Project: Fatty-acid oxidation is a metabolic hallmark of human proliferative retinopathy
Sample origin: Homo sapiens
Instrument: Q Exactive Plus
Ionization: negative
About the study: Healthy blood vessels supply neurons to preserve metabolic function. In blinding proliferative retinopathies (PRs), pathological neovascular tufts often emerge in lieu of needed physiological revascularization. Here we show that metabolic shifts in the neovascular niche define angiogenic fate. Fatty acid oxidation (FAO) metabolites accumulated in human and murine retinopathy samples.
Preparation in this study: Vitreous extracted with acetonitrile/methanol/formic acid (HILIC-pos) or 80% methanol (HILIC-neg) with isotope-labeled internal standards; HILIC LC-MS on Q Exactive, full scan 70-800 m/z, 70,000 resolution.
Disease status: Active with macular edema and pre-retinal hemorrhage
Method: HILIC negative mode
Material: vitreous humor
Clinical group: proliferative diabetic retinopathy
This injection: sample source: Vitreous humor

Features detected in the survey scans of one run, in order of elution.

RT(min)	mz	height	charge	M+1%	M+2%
0.34	99.020	4.6e5	-	-	-
0.34	84.020	1.9e5	-	-	-
0.34	101.036	1.3e5	-	-	-
0.34	115.997	1.2e5	-	-	-
0.35	109.996	5.4e5	-	-	-
0.35	134.973	1.9e5	-	-	-
0.35	100.934	6.0e5	-	-	-
0.35	175.050	1.3e5	-	-	-
0.36	148.989	2.6e5	-	-	-
0.36	75.009	1.9e5	-	-	-
0.36	89.024	9.3e5	-	-	-
0.36	163.113	2.1e5	-	-	-
0.36	274.060	3.1e5	-	-	-
0.36	175.037	2.2e5	-	-	-
0.36	190.999	1.8e5	-	-	-
0.36	170.971	1.6e5	-	-	-
0.37	109.996	5.3e5	-	-	-
0.37	175.050	2.1e5	-	-	-
0.37	96.009	2.0e5	-	-	-
0.37	141.001	2.0e5	-	-	-
0.38	117.001	1.7e5	-	-	-
0.38	124.012	2.0e5	-	-	-
0.39	194.940	1.8e5	-	-	-
0.40	190.992	1.7e5	-	-	-
0.40	352.038	1.2e5	-	-	-
0.41	215.074	6.2e5	-	-	-
0.41	110.993	3.3e5	-	-	-
0.41	175.035	2.4e5	-	-	-
0.42	199.171	1.3e5	-	-	-
0.42	407.281	1.2e5	-	-	-
0.42	78.967	1.2e5	-	-	-
0.43	89.024	1.3e6	-	-	-
0.43	177.040	1.1e6	-	-	-
0.43	176.984	6.4e5	-	-	-
0.43	175.051	2.4e5	-	-	-
0.44	141.001	1.8e5	-	-	-
0.44	312.987	1.7e5	-	-	-
0.44	85.027	1.6e5	-	-	-
0.44	137.036	1.2e5	-	-	-
0.44	100.934	7.8e5	-	-	-
0.45	100.934	9.0e5	-	-	-
0.45	125.009	1.4e5	-	-	-
0.46	73.029	1.3e5	-	-	-
0.46	119.017	8.6e5	-	-	-
0.46	212.058	1.8e5	-	-	-
0.46	78.967	1.3e5	-	-	-
0.47	127.001	4.3e5	-	-	-
0.47	169.963	2.5e5	-	-	-
0.48	100.934	8.9e5	-	-	-
0.48	158.912	3.5e5	-	-	-
0.49	113.022	6.3e5	-	-	-
0.49	141.001	1.8e5	-	-	-
0.50	100.934	9.4e5	-	-	-
0.50	175.050	2.1e5	-	-	-
0.50	119.035	1.6e5	-	-	-
0.50	116.929	1.7e5	-	-	-
0.51	212.095	1.4e5	-	-	-
0.51	175.037	2.2e5	-	-	-
0.51	141.001	1.6e5	-	-	-
0.52	407.281	1.2e5	-	-	-
0.53	233.155	1.5e5	-	-	-
0.54	286.050	1.3e5	-	-	-
0.54	214.082	4.7e5	1	14	-
0.55	142.020	5.4e5	-	-	-
0.56	175.051	2.6e5	-	-	-
0.56	286.105	1.2e5	-	-	-
0.58	175.036	2.2e5	-	-	-
0.58	198.966	2.5e5	-	-	-
0.60	292.891	1.3e5	-	-	-
0.60	247.940	1.2e5	-	-	-
0.61	267.036	7.2e5	-	-	-
0.61	212.089	3.8e5	-	-	-
0.61	212.059	2.0e5	-	-	-
0.61	177.040	1.2e6	-	-	-
0.61	146.966	6.6e5	-	-	-
0.61	175.036	2.2e5	-	-	-
0.61	141.001	1.9e5	-	-	-
0.63	110.993	3.1e5	-	-	-
0.63	345.014	2.5e5	-	-	-
0.64	78.967	1.4e5	-	-	-
0.64	289.073	1.2e5	-	-	-
0.66	89.025	1.3e6	-	-	-
0.67	212.083	7.5e5	-	-	-
0.67	175.036	2.4e5	-	-	-
0.67	233.924	1.5e5	-	-	-
0.67	132.996	1.2e5	-	-	-
0.67	89.024	1.6e6	1	6	-
0.67	100.934	1.0e6	-	-	-
0.67	246.940	7.0e5	-	-	-
0.67	211.010	2.0e5	-	-	-
0.68	127.001	4.7e5	-	-	-
0.68	134.973	1.5e5	-	-	-
0.69	110.993	2.7e5	-	-	-
0.69	215.005	2.7e5	-	-	-
0.69	286.046	1.9e5	1	23	-
0.69	170.960	1.7e5	-	-	-
0.69	141.001	1.6e5	-	-	-
0.69	113.022	6.0e5	-	-	-
0.70	330.998	2.1e5	-	-	-
0.70	175.051	2.3e5	-	-	-
